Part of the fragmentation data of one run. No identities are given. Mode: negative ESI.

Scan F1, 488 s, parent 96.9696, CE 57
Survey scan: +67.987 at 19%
78.959	100
96.970	12

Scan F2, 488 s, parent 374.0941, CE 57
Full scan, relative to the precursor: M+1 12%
61.988	100
220.351	9
240.005	4
247.921	4

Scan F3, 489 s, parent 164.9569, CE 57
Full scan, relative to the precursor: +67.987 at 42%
69.872	4
78.959	85
96.970	100

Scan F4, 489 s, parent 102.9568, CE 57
50.831	77
51.826	76
53.638	70
67.765	73
87.926	100

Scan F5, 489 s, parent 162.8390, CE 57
69.068	5
76.099	6
92.996	8
118.993	6
162.839	100

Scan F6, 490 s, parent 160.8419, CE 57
55.801	3
56.110	4
69.926	3
91.487	3
130.622	3
135.702	4
158.253	4
160.842	100

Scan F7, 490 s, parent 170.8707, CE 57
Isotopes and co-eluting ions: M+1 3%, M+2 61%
126.881	100
162.200	3

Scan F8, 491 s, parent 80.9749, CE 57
51.739	100

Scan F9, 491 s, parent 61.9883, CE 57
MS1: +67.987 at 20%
61.988	100

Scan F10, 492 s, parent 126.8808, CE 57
57.790	15
97.952	13
126.882	100

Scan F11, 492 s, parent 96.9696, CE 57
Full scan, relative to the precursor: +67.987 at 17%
78.959	100
96.970	13

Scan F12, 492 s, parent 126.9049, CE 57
126.883	5
126.905	100
126.930	2

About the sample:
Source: Homo sapiens; Rickettsia parkeri
MS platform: Thermo Q Exactive HF hybrid Orbitrap
This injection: strain: A549; treatment: Rickettsia parkeri infection; material: A549 cells; time: 4 days; genotype: Rickettsia parkeri & human
Title: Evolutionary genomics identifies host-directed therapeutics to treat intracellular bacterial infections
